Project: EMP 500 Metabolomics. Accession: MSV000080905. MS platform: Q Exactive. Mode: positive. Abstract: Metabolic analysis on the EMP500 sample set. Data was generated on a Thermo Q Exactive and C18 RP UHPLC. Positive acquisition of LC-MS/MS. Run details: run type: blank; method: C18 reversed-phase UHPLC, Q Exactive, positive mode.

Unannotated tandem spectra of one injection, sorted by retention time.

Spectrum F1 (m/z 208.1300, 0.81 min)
m/z: 84.9598 | I: 999
m/z: 102.9702 | I: 253
m/z: 120.9808 | I: 34
m/z: 125.9860 | I: 154
m/z: 143.9967 | I: 372
m/z: 149.0597 | I: 342
m/z: 150.0655 | I: 37
m/z: 208.1326 | I: 227

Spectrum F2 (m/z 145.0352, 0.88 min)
m/z: 56.9652 | I: 39
m/z: 84.9598 | I: 999
m/z: 85.0283 | I: 31
m/z: 97.0076 | I: 59
m/z: 99.0441 | I: 54
m/z: 102.9703 | I: 230
m/z: 120.9809 | I: 112
m/z: 121.9662 | I: 79
m/z: 122.0192 | I: 749

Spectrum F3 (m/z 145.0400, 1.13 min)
m/z: 62.9295 | I: 54
m/z: 84.9598 | I: 733
m/z: 85.0397 | I: 74
m/z: 97.0077 | I: 61
m/z: 99.0440 | I: 42
m/z: 100.1120 | I: 44
m/z: 102.9703 | I: 196
m/z: 120.9809 | I: 83
m/z: 121.9662 | I: 362
m/z: 122.0193 | I: 999

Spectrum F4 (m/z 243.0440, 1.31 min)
m/z: 159.9695 | I: 30
m/z: 179.0011 | I: 52
m/z: 197.0121 | I: 999
m/z: 215.0229 | I: 344
m/z: 220.0283 | I: 34

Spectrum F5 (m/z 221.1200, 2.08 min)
m/z: 57.0703 | I: 519
m/z: 111.9680 | I: 54
m/z: 139.9629 | I: 60
m/z: 147.0442 | I: 999
m/z: 153.9800 | I: 55
m/z: 157.9740 | I: 60
m/z: 165.0544 | I: 434
m/z: 175.9612 | I: 54
m/z: 198.9775 | I: 64
m/z: 203.1072 | I: 170

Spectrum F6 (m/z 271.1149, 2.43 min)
m/z: 57.0702 | I: 58
m/z: 70.0274 | I: 57
m/z: 72.8844 | I: 72
m/z: 80.9479 | I: 326
m/z: 82.9450 | I: 99
m/z: 188.7740 | I: 57
m/z: 230.1403 | I: 260
m/z: 271.1146 | I: 999

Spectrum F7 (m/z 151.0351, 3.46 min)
m/z: 87.0041 | I: 253
m/z: 88.0043 | I: 999
m/z: 97.0096 | I: 628
m/z: 100.0244 | I: 313
m/z: 105.0033 | I: 136
m/z: 111.0203 | I: 167
m/z: 115.9641 | I: 187
m/z: 128.0193 | I: 588
m/z: 133.9747 | I: 121
m/z: 146.0298 | I: 110

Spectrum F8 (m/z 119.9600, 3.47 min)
m/z: 78.9307 | I: 198
m/z: 85.0070 | I: 214
m/z: 88.0043 | I: 999
m/z: 89.0020 | I: 188
m/z: 96.9413 | I: 134
m/z: 97.0096 | I: 683
m/z: 98.0074 | I: 155
m/z: 113.9638 | I: 268
m/z: 115.9642 | I: 224
m/z: 117.9595 | I: 134

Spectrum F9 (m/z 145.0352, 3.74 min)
m/z: 56.9653 | I: 37
m/z: 62.9295 | I: 42
m/z: 84.9598 | I: 999
m/z: 97.0078 | I: 31
m/z: 102.9703 | I: 239
m/z: 120.9809 | I: 114
m/z: 121.9662 | I: 258
m/z: 122.0193 | I: 433

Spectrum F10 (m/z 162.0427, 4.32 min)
m/z: 80.9452 | I: 90
m/z: 84.9599 | I: 315
m/z: 102.9701 | I: 46
m/z: 116.9660 | I: 315
m/z: 121.0161 | I: 123
m/z: 138.9855 | I: 152
m/z: 139.0269 | I: 187
m/z: 139.9822 | I: 999
m/z: 140.0304 | I: 77
m/z: 162.0424 | I: 136

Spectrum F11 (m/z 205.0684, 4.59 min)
m/z: 60.0451 | I: 51
m/z: 72.9373 | I: 60
m/z: 84.0448 | I: 87
m/z: 106.0882 | I: 55
m/z: 113.9638 | I: 999
m/z: 126.0544 | I: 62
m/z: 131.9745 | I: 489
m/z: 205.0686 | I: 498

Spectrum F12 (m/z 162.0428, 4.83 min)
m/z: 74.0640 | I: 58
m/z: 89.0128 | I: 56
m/z: 116.9663 | I: 88
m/z: 121.0162 | I: 999
m/z: 134.0814 | I: 67
m/z: 139.0266 | I: 995
m/z: 139.9822 | I: 308
m/z: 162.0430 | I: 969

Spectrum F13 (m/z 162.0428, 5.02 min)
m/z: 108.9309 | I: 52
m/z: 121.0163 | I: 977
m/z: 139.0269 | I: 976
m/z: 139.9821 | I: 89
m/z: 162.0428 | I: 999

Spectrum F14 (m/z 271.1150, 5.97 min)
m/z: 65.0335 | I: 43
m/z: 80.9478 | I: 53
m/z: 104.8730 | I: 49
m/z: 124.0870 | I: 83
m/z: 202.9292 | I: 53
m/z: 230.1404 | I: 107
m/z: 271.1151 | I: 999

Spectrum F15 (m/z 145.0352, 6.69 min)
m/z: 56.9652 | I: 39
m/z: 62.9294 | I: 44
m/z: 84.9598 | I: 999
m/z: 102.9702 | I: 242
m/z: 120.9808 | I: 107
m/z: 121.9661 | I: 233
m/z: 122.0192 | I: 400

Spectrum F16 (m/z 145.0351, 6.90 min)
m/z: 56.9652 | I: 39
m/z: 62.9294 | I: 50
m/z: 84.9598 | I: 999
m/z: 97.0075 | I: 41
m/z: 99.0440 | I: 40
m/z: 102.9702 | I: 254
m/z: 118.9676 | I: 37
m/z: 120.9808 | I: 118
m/z: 121.9661 | I: 350
m/z: 122.0192 | I: 707

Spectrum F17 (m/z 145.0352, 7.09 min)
m/z: 62.9294 | I: 63
m/z: 84.9598 | I: 999
m/z: 85.0396 | I: 37
m/z: 97.0077 | I: 63
m/z: 99.0441 | I: 38
m/z: 102.9702 | I: 240
m/z: 103.9554 | I: 37
m/z: 120.9808 | I: 105
m/z: 121.9662 | I: 400
m/z: 122.0192 | I: 922

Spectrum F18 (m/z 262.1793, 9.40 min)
m/z: 57.0703 | I: 62
m/z: 58.0657 | I: 253
m/z: 59.0609 | I: 202
m/z: 80.9480 | I: 513
m/z: 262.1795 | I: 999

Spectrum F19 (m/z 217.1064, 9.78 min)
m/z: 80.9481 | I: 131
m/z: 90.9764 | I: 30
m/z: 135.0659 | I: 24
m/z: 135.9261 | I: 32
m/z: 153.9374 | I: 209
m/z: 175.0851 | I: 26
m/z: 175.0981 | I: 84
m/z: 176.0808 | I: 38
m/z: 176.1184 | I: 37
m/z: 217.1052 | I: 999

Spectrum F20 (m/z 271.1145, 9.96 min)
m/z: 59.9441 | I: 56
m/z: 70.8822 | I: 54
m/z: 124.0873 | I: 96
m/z: 148.0872 | I: 114
m/z: 230.1407 | I: 106
m/z: 271.1149 | I: 999

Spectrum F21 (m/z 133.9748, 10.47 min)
m/z: 74.9378 | I: 154
m/z: 84.9598 | I: 298
m/z: 89.0020 | I: 306
m/z: 90.0008 | I: 999
m/z: 91.0005 | I: 338
m/z: 98.0073 | I: 214
m/z: 99.0060 | I: 636
m/z: 100.0058 | I: 207
m/z: 115.9641 | I: 175
m/z: 119.9572 | I: 204

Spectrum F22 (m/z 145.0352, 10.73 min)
m/z: 56.9652 | I: 37
m/z: 62.9294 | I: 47
m/z: 84.9598 | I: 999
m/z: 97.0076 | I: 31
m/z: 102.9703 | I: 252
m/z: 120.9809 | I: 105
m/z: 121.9662 | I: 276
m/z: 122.0193 | I: 422

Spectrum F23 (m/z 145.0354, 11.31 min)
m/z: 56.9653 | I: 35
m/z: 84.9598 | I: 999
m/z: 97.0077 | I: 46
m/z: 99.0441 | I: 51
m/z: 102.9703 | I: 236
m/z: 120.9809 | I: 110
m/z: 121.9662 | I: 125
m/z: 122.0193 | I: 579

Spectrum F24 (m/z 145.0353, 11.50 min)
m/z: 56.9652 | I: 40
m/z: 84.9599 | I: 999
m/z: 97.0076 | I: 40
m/z: 99.0441 | I: 45
m/z: 102.9703 | I: 238
m/z: 120.9809 | I: 98
m/z: 121.9662 | I: 95
m/z: 122.0193 | I: 560

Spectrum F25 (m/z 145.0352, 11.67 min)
m/z: 56.9653 | I: 37
m/z: 84.9598 | I: 999
m/z: 97.0076 | I: 35
m/z: 99.0441 | I: 42
m/z: 102.9703 | I: 250
m/z: 120.9809 | I: 109
m/z: 121.9662 | I: 64
m/z: 122.0193 | I: 501

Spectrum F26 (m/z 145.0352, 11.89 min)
m/z: 56.9652 | I: 34
m/z: 84.9598 | I: 999
m/z: 97.0077 | I: 43
m/z: 99.0441 | I: 46
m/z: 102.9703 | I: 229
m/z: 120.9809 | I: 120
m/z: 121.9661 | I: 69
m/z: 122.0192 | I: 607
